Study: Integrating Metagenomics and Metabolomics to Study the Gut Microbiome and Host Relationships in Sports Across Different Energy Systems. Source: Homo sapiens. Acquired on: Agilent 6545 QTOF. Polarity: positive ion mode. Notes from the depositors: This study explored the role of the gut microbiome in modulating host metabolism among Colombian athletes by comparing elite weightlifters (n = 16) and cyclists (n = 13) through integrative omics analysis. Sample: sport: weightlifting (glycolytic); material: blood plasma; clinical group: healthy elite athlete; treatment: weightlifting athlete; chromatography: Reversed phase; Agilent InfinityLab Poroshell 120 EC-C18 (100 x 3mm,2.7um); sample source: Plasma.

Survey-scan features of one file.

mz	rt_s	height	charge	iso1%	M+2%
1087.186	528	1.8e4	1	11	-
121.028	528	1.0e4	1	12	-
1087.312	529	2.0e4	1	7	-
1087.437	529	1.8e4	1	4	-
1087.061	529	1.3e4	2	119	-
1087.688	529	1.1e4	-	-	-
1086.935	530	8.2e3	1	50	-
414.301	533	1.5e4	1	38	-
288.291	535	9.0e5	1	20	2
106.086	535	2.2e4	-	-	-
244.264	537	1.3e4	-	-	-
209.060	544	9.6e3	-	-	-
368.281	548	1.4e4	1	21	-
228.269	549	1.6e4	1	19	27
270.280	550	1.2e4	1	21	-
288.291	551	8.3e5	1	20	2
230.248	551	4.7e4	1	13	-
209.118	554	2.9e4	1	15	-
344.280	554	1.7e4	1	25	-
244.264	554	1.4e4	1	21	-
262.253	554	8.3e3	1	14	-
332.317	556	1.2e4	1	26	-
98.984	558	5.1e4	-	-	-
1087.255	566	1.4e4	1	18	-
1087.379	566	9.7e3	1	32	-
1087.191	567	1.3e4	-	-	-
1087.315	567	1.1e4	1	25	-
286.275	567	1.1e4	-	-	-
268.264	567	1.1e4	1	15	-
1087.128	567	1.0e4	1	22	-
1087.065	567	9.9e3	2	66	-
1079.187	568	9.3e3	-	-	-
1079.312	568	8.0e3	1	26	-
1079.374	568	8.3e3	-	-	-
1079.248	570	8.4e3	-	-	-
370.296	589	1.8e4	1	27	-
371.327	596	1.0e4	1	23	-
268.264	596	1.0e4	1	23	-
415.212	597	3.1e5	1	27	4
119.086	597	1.5e5	1	11	-
437.194	597	5.5e4	1	25	6
135.081	597	4.9e4	1	13	-
453.168	597	3.9e4	1	29	12
281.139	597	3.0e4	1	17	-
107.086	597	2.3e4	1	7	-
468.309	597	1.7e4	1	18	-
432.239	597	1.3e4	1	21	-
251.128	599	3.0e4	1	14	-
205.123	599	9.3e3	1	18	-
316.322	602	1.1e5	1	21	2
288.254	603	1.5e4	1	20	-
264.269	605	2.4e4	1	21	-
380.257	605	1.5e4	1	20	-
270.316	608	6.0e4	1	21	2
299.140	611	1.0e4	1	18	-
585.270	611	9.4e3	1	40	-
468.309	613	1.3e5	1	24	3
317.360	614	8.9e3	-	-	-
316.322	615	5.6e5	1	20	2
106.086	615	8.5e3	-	-	-
542.325	615	8.2e3	1	40	-
494.325	623	1.7e4	1	32	6
518.325	624	2.8e4	1	36	-
542.324	627	6.3e4	1	32	8
316.322	628	4.3e5	1	21	2
149.060	628	2.0e4	1	11	-
105.034	628	9.4e3	1	16	-
337.105	629	1.1e4	1	27	-
512.336	630	3.8e4	1	29	6
372.311	631	9.8e3	1	23	-
518.325	632	2.7e4	1	27	8
258.279	632	8.3e3	-	-	-
305.118	634	8.6e3	-	-	-
212.238	635	8.9e3	1	13	-
304.301	636	1.1e5	1	23	3
494.325	638	1.5e5	1	27	5
482.325	639	1.1e4	1	28	4
223.064	640	9.8e3	1	15	-
478.293	650	1.3e4	1	31	-
337.275	650	1.0e4	1	32	-
520.342	654	1.1e6	1	32	6
184.074	654	1.4e5	1	7	-
542.323	654	8.1e4	1	33	-
521.388	654	3.6e4	-	-	-
1039.674	654	3.1e4	1	56	-
558.296	654	2.2e4	1	30	7
125.000	654	1.7e4	-	-	-
502.293	654	1.3e4	1	25	-
361.274	654	1.0e4	-	-	-
619.258	654	9.3e3	1	48	10
562.309	654	8.4e3	1	35	21
104.107	655	1.2e4	-	-	-
603.294	655	1.1e4	1	47	16
482.325	656	1.2e5	1	28	5
504.307	656	8.3e3	1	28	-
568.341	657	6.2e4	1	36	9
566.322	657	2.9e4	1	32	-
544.341	658	3.8e5	1	29	7
223.133	658	1.9e4	-	-	-
478.294	664	1.1e5	1	22	5
526.294	664	5.7e4	1	29	-
337.275	664	1.3e4	1	24	-
502.294	666	1.2e5	1	29	4
361.274	666	1.3e4	-	-	-
590.321	667	1.1e4	1	28	-
521.346	668	1.2e6	1	23	3
1039.676	668	9.2e5	1	58	18
568.341	668	2.7e5	1	32	6
542.323	668	1.0e5	1	30	-
1061.656	668	4.6e4	1	70	-
558.296	668	2.9e4	1	41	17
522.393	668	2.8e4	-	-	-
502.330	668	2.4e4	1	32	-
1067.133	668	2.0e4	2	75	-
1092.586	668	1.8e4	1	69	28
1066.129	668	1.6e4	-	-	-
547.299	668	1.4e4	2	46	-
1050.657	668	1.4e4	2	126	-
619.259	668	1.3e4	1	38	-
1021.627	668	1.1e4	1	76	-
806.965	668	1.1e4	2	80	-
546.797	668	1.0e4	-	-	-
562.309	668	9.2e3	1	41	19
792.488	668	8.9e3	-	-	-
1077.631	668	8.7e3	2	131	-
548.300	668	8.7e3	2	47	-
184.074	669	8.1e4	1	6	-
104.107	669	7.0e4	1	7	-
1079.632	669	1.2e4	1	36	-
1063.158	669	1.0e4	-	-	-
125.000	669	8.1e3	-	-	-
520.345	669	1.5e6	-	-	-
544.343	669	1.4e6	1	44	8
1063.674	669	4.3e5	1	59	19
1087.673	669	1.6e5	1	59	20
1085.655	669	2.8e4	1	77	-
1074.656	669	9.2e3	2	118	-
526.330	669	8.6e3	1	24	-
566.323	670	6.0e4	1	29	-
545.390	670	4.9e4	-	-	-
582.296	670	1.8e4	1	34	17
424.343	675	8.1e4	1	28	5
570.356	677	1.3e4	1	31	-
298.348	679	1.7e5	1	20	3
508.340	680	1.5e4	1	31	6
496.345	683	1.5e6	1	50	9
184.074	683	3.8e5	1	6	1
991.675	683	2.7e5	1	52	16
518.323	683	1.1e5	1	27	-
1013.656	683	4.2e4	1	53	-
534.296	683	3.2e4	1	27	13
125.000	683	3.2e4	-	-	-
1015.636	683	2.5e4	1	45	20
104.107	683	2.2e4	1	4	-
478.330	683	1.8e4	1	24	-
1044.587	683	1.5e4	1	58	27
595.259	683	1.4e4	1	49	15
755.987	683	1.4e4	2	58	-
1002.657	683	1.3e4	2	127	-
98.984	683	1.3e4	-	-	-
1080.564	683	9.8e3	1	68	48
538.310	683	9.0e3	1	31	21
1018.635	683	8.5e3	-	-	-
528.309	685	8.0e3	1	31	-
546.356	687	6.8e4	1	31	6
118.086	688	1.0e4	-	-	-
570.356	689	8.5e4	1	33	7
431.316	689	3.5e4	1	29	5
332.332	691	1.3e4	1	30	-
454.294	695	6.4e4	1	26	4
235.169	695	1.7e4	1	20	-
504.309	696	9.7e3	-	-	-
1080.563	698	8.3e3	-	-	-
249.185	698	8.2e3	-	-	-
313.274	699	1.2e4	1	16	-
1029.630	699	1.1e4	1	58	-
515.314	699	1.1e4	2	45	-
1017.637	699	8.1e3	-	-	-
525.300	699	8.0e3	2	38	-
991.680	700	1.5e6	1	82	28
497.348	700	1.5e6	1	31	4
496.434	700	5.5e5	-	-	-
496.458	700	4.1e5	-	-	-
496.483	700	3.0e5	-	-	-
184.074	700	1.6e5	1	6	1
1041.690	700	1.0e5	1	58	20
104.107	700	9.6e4	1	7	-
478.330	700	4.6e4	1	26	5
1018.129	700	3.2e4	2	144	-
125.000	700	1.9e4	-	-	-
523.300	700	1.7e4	2	43	-
524.301	700	1.5e4	2	49	-
522.797	700	1.5e4	1	49	50
755.987	700	1.3e4	2	68	-
770.465	700	1.2e4	2	140	-
258.111	700	1.2e4	-	-	-
599.441	700	9.1e3	1	33	-
546.357	701	2.2e5	1	30	6
1013.656	701	6.8e4	1	57	-
1002.658	701	2.2e4	2	126	-
